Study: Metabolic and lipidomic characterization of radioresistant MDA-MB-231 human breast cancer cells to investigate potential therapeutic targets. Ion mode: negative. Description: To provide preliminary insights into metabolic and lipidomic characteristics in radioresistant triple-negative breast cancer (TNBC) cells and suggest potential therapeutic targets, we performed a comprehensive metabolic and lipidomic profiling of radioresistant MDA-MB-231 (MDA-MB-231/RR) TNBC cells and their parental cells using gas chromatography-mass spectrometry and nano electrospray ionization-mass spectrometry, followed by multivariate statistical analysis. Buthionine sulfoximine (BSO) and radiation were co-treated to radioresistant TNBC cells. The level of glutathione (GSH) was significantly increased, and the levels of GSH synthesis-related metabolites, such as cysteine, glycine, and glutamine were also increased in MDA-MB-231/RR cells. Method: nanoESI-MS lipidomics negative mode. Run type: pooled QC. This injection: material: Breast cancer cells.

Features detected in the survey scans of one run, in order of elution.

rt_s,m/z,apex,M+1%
109,633.2,2.9e3,-
109,509.1,6.2e3,-
109,886.6,5.4e3,-
109,611.2,5.3e3,-
109,590.3,4.8e3,-
109,722.5,3.0e3,-
109,832.3,3.3e3,-
109,1062.8,3.2e3,-
109,864.6,3.0e3,86
109,593.4,4.4e3,-
109,596.8,4.0e3,-
109,597.3,3.9e3,-
109,1039.4,3.1e3,-
109,612.2,5.9e3,-
109,790.6,4.6e3,47
109,593.2,3.9e3,-
109,806.1,3.0e3,-
109,560.8,7.0e3,-
109,818.4,5.2e3,73
109,785.2,5.1e3,-
109,833.5,3.8e3,-
109,844.4,3.7e3,63
109,577.5,2.8e3,-
109,607.7,5.6e3,-
109,595.5,5.5e3,-
109,606.5,4.5e3,-
109,832.6,4.2e3,-
109,718.5,4.9e3,-
109,550.1,4.5e3,-
109,567.7,3.9e3,-
109,642.1,3.8e3,-
109,589.4,3.8e3,-
110,861.7,3.9e3,-
110,634.5,3.5e3,-
110,777.4,3.0e3,-
110,808.6,5.6e3,-
110,534.1,4.2e3,-
110,883.6,3.2e3,-
110,783.5,3.1e3,-
110,764.4,3.1e3,-
110,639.1,3.0e3,-
110,757.4,3.0e3,-
110,1085.4,2.9e3,-
110,789.7,5.7e3,-
110,568.4,5.7e3,-
110,596.5,5.1e3,-
110,581.9,4.4e3,-
110,911.6,2.8e3,-
110,758.5,3.8e3,-
110,632.8,3.7e3,-
110,1066.4,3.3e3,70
110,578.1,5.8e3,-
110,580.9,3.5e3,-
110,618.3,3.0e3,-
110,722.6,3.0e3,-
110,1065.8,2.9e3,-
110,593.7,5.7e3,-
110,576.3,3.7e3,-
110,615.0,3.4e3,-
110,567.1,5.1e3,-
110,834.4,3.7e3,-
110,818.2,3.7e3,-
110,1038.6,3.5e3,-
110,773.5,3.0e3,-
110,550.9,3.6e3,-
110,775.6,3.4e3,-
110,510.2,3.1e3,-
110,838.6,3.1e3,-
110,913.6,2.8e3,-
111,887.7,6.3e3,-
111,583.7,4.9e3,-
111,577.3,4.0e3,-
111,614.3,3.9e3,-
111,777.6,3.0e3,-
111,816.4,2.9e3,-
111,607.0,6.1e3,-
111,1067.6,3.6e3,-
111,719.5,3.3e3,-
111,540.3,3.2e3,-
111,1058.5,3.0e3,-
111,537.8,5.1e3,-
111,552.2,3.5e3,-
111,600.1,3.5e3,-
111,861.7,3.3e3,-
111,886.5,5.9e3,-
111,534.3,5.7e3,-
111,888.7,3.4e3,-
111,810.7,3.0e3,-
111,596.2,6.2e3,-
111,566.6,5.9e3,-
111,613.4,3.3e3,-
111,581.6,3.1e3,-
111,1061.7,3.1e3,-
111,721.6,2.8e3,-
112,613.0,5.1e3,-
112,511.4,4.3e3,-
112,598.2,3.1e3,-
112,1088.6,2.9e3,-
112,808.5,5.4e3,-
112,835.6,4.8e3,-
112,790.4,5.5e3,-
112,616.3,5.0e3,-
112,607.7,3.8e3,-
112,640.5,3.1e3,-
112,609.4,5.9e3,-
112,819.5,3.9e3,-
112,598.5,3.2e3,-
112,746.5,3.0e3,-
112,758.4,4.3e3,-
112,592.5,3.7e3,-
112,833.7,3.4e3,-
112,592.1,5.4e3,-
112,576.0,4.6e3,-
112,837.8,3.2e3,-
112,722.6,3.1e3,-
112,624.3,2.9e3,-
112,812.5,2.9e3,75
112,511.1,5.8e3,-
112,808.9,4.9e3,-
112,533.2,3.5e3,-
112,599.8,2.8e3,-
112,760.4,7.0e3,-
112,791.3,3.5e3,-
113,718.6,6.5e3,-
113,510.2,3.3e3,-
113,863.9,3.3e3,86
113,557.7,3.1e3,-
113,792.5,2.9e3,-
113,582.3,7.0e3,-
113,887.4,4.4e3,75
113,766.5,2.8e3,-
113,539.0,7.0e3,-
113,512.2,3.1e3,-
113,568.2,5.9e3,-
113,612.5,5.7e3,-
113,835.6,4.9e3,-
113,588.2,4.7e3,-
113,558.2,4.4e3,-
113,719.6,3.9e3,-
113,721.6,3.1e3,-
113,720.5,3.0e3,-
113,806.9,4.4e3,-
113,1065.9,3.6e3,-
113,883.6,3.1e3,-
113,773.5,3.2e3,-
113,750.7,2.8e3,-
113,558.3,5.8e3,-
113,613.3,3.8e3,-
113,1040.8,3.5e3,-
113,581.3,3.2e3,-
114,591.2,3.4e3,-
114,887.6,6.8e3,-
114,613.4,3.6e3,-
114,1014.7,2.7e3,85
114,615.8,5.6e3,-
114,757.3,3.1e3,-
114,576.7,2.8e3,-
114,748.2,3.1e3,-
114,567.1,5.0e3,-
114,693.5,2.9e3,-
114,844.4,3.1e3,-
114,608.7,6.6e3,-
114,568.2,5.8e3,-
114,587.7,5.3e3,-
114,616.8,4.5e3,-
114,783.6,4.0e3,-
114,750.6,3.7e3,-
114,581.7,3.6e3,-
114,776.6,3.4e3,-
114,719.6,3.3e3,-
114,885.1,3.1e3,-
114,1038.6,2.7e3,-
114,611.1,6.7e3,-
114,587.9,6.1e3,-
114,606.7,6.1e3,-
114,758.4,5.9e3,-
114,833.0,5.3e3,-
114,831.4,5.1e3,-
114,632.3,4.7e3,-
114,805.3,4.6e3,-
114,1063.2,4.0e3,-
114,1038.2,3.7e3,-
114,1070.7,3.4e3,-
114,642.0,3.2e3,-
114,1096.7,2.8e3,78
114,648.1,2.7e3,-
114,634.2,2.7e3,-
115,789.5,7.2e3,-
115,612.9,6.8e3,-
115,612.1,6.0e3,-
115,758.7,5.4e3,-
115,1040.4,4.6e3,71
115,632.6,4.5e3,-
115,834.4,4.3e3,-
115,534.3,4.2e3,-
115,1087.9,3.5e3,-
115,1087.0,2.8e3,-
115,757.9,6.8e3,-
115,583.4,6.4e3,-
115,1064.5,4.8e3,87
115,784.4,4.6e3,-
115,534.0,3.8e3,-
115,599.4,3.1e3,-
115,634.9,3.0e3,-
115,595.4,6.2e3,-
115,1066.9,5.2e3,-
115,748.8,4.3e3,-
115,732.3,3.3e3,-
115,764.5,3.2e3,-
115,1095.8,3.0e3,-
115,509.1,6.8e3,43
115,557.0,6.0e3,-
115,580.2,4.5e3,-
115,861.5,4.5e3,72
115,551.2,4.1e3,-
115,805.9,3.6e3,-
115,804.5,3.4e3,-
115,556.2,3.2e3,-
115,666.2,3.0e3,-
115,629.8,2.9e3,-
115,805.6,5.7e3,-
115,594.8,5.1e3,-
115,833.3,5.0e3,-
115,568.5,5.0e3,55
115,550.1,4.7e3,-
115,1063.9,4.1e3,101
115,1038.9,4.1e3,-
115,776.3,4.0e3,-
115,630.1,3.7e3,-
115,509.6,3.1e3,-
115,1053.4,2.8e3,84
115,889.5,2.7e3,-
115,784.0,6.8e3,-
115,748.6,6.5e3,-
115,567.0,5.7e3,-
115,835.6,5.7e3,-
115,617.0,5.2e3,54
115,810.4,4.7e3,-
115,600.4,4.7e3,-
115,589.0,4.6e3,-
115,783.2,3.8e3,-
115,1038.0,3.7e3,-
115,864.6,3.6e3,-
115,722.6,3.0e3,-
115,1084.0,2.8e3,-
115,759.0,6.6e3,-
115,552.1,4.2e3,-
115,750.6,3.7e3,-
115,626.1,3.6e3,-
115,569.2,3.3e3,-
115,766.6,3.2e3,-
115,716.5,3.2e3,-
115,508.5,3.1e3,-
115,569.1,3.0e3,-
115,782.0,2.9e3,-
115,596.2,7.0e3,58
115,747.6,6.8e3,-
115,789.4,6.6e3,-
115,578.6,4.7e3,-
115,552.3,4.6e3,-
115,1088.2,4.4e3,-
115,774.6,3.5e3,-
115,623.8,3.4e3,-
115,1012.5,3.3e3,-
115,553.2,2.8e3,-
115,693.7,2.8e3,-
116,863.5,7.0e3,-
116,558.7,5.9e3,-
116,511.2,5.1e3,-
116,611.7,5.1e3,-
116,888.6,4.9e3,-
116,632.9,4.5e3,-
116,844.5,4.1e3,82
116,558.1,3.9e3,-
116,1036.6,3.9e3,87
116,819.7,3.7e3,-
116,1015.6,3.3e3,-
116,622.1,3.0e3,-
116,578.1,6.5e3,-
116,582.1,5.5e3,-
116,833.1,3.6e3,-
116,656.1,3.4e3,-
116,1061.5,3.3e3,99
116,837.6,3.2e3,-
116,1079.1,2.9e3,-
116,784.9,7.1e3,-
116,747.6,7.1e3,55
116,538.3,6.2e3,-
116,539.4,5.5e3,-
116,835.4,4.9e3,-
116,600.1,4.8e3,-
116,838.4,3.3e3,-
116,1060.3,3.0e3,-
116,575.6,3.0e3,-
116,550.6,3.0e3,-
116,598.6,3.0e3,-
116,648.2,2.8e3,-
116,621.1,2.8e3,-
116,791.4,5.3e3,-
116,818.1,4.3e3,-
116,776.6,4.1e3,-
116,1087.2,3.9e3,-
116,591.4,3.9e3,-
116,1113.2,3.7e3,-
116,600.9,3.3e3,-
116,859.7,3.2e3,-
116,644.0,2.8e3,-
116,615.5,5.8e3,-
116,567.6,4.0e3,-
116,832.8,3.9e3,-
116,1092.6,3.5e3,-
116,874.6,3.5e3,61
116,557.4,3.3e3,-
116,1111.7,3.2e3,-
116,639.6,2.9e3,-
116,716.6,2.7e3,-
116,595.7,5.3e3,-
116,1067.9,4.8e3,-
116,632.1,4.4e3,-
116,550.4,4.2e3,-
116,718.3,4.1e3,-
116,816.5,4.1e3,63
116,598.3,3.7e3,-
116,642.2,3.5e3,-
116,533.6,2.9e3,-
116,819.4,4.8e3,63
116,749.7,4.3e3,-
116,593.1,4.1e3,-
116,623.2,3.9e3,-
116,775.6,3.8e3,-
116,1013.7,3.6e3,-
116,757.4,3.4e3,-
116,551.6,3.3e3,-
116,621.7,3.1e3,-
116,883.6,3.1e3,-
117,616.4,6.8e3,-
117,592.2,5.9e3,-
117,590.2,5.6e3,-
117,818.4,5.5e3,-
117,863.7,5.4e3,-
117,836.5,4.8e3,58
117,590.3,4.7e3,-
117,790.1,4.4e3,-
117,818.1,3.8e3,-
117,511.4,3.5e3,-
117,1096.1,3.0e3,-
117,821.7,3.0e3,-
117,773.7,3.0e3,-
117,764.5,2.9e3,-
117,721.6,2.8e3,-
117,887.8,6.2e3,-
117,567.3,5.6e3,-
117,559.9,5.3e3,-
117,762.2,4.9e3,-
117,745.5,3.9e3,-
117,1060.0,3.3e3,-
117,618.2,3.2e3,-
117,626.4,2.8e3,-
117,637.1,2.8e3,-
117,576.3,5.0e3,-
117,834.6,4.4e3,-
117,861.6,3.5e3,-
117,607.1,7.2e3,-
117,759.3,6.9e3,-
117,557.0,6.2e3,-
117,805.9,5.2e3,-
117,1061.3,4.5e3,-
117,617.7,4.2e3,-
117,1111.8,3.2e3,-
117,1071.0,3.2e3,-
117,654.2,2.9e3,-
117,763.3,2.8e3,-
117,624.4,3.1e3,-
117,404.2,2.8e3,-
117,576.1,5.3e3,-
117,551.3,4.2e3,-
117,885.2,3.9e3,-
117,1063.4,3.8e3,-
117,1013.4,3.5e3,-
117,577.6,3.4e3,-
117,1060.8,3.3e3,-
117,834.8,3.0e3,-
117,820.5,2.8e3,-
117,1069.0,5.1e3,-
117,557.4,4.8e3,-
117,1088.6,3.4e3,-
117,1059.6,3.0e3,-
118,539.2,7.1e3,-
118,789.3,7.0e3,-
118,509.2,6.9e3,-
118,595.2,6.9e3,-
118,578.3,6.9e3,-
118,810.1,6.8e3,-
118,612.4,6.5e3,-
118,789.6,6.5e3,49
118,583.8,6.4e3,-
118,835.7,5.9e3,-
118,831.8,5.8e3,-
118,834.2,5.8e3,-
118,568.4,5.6e3,-
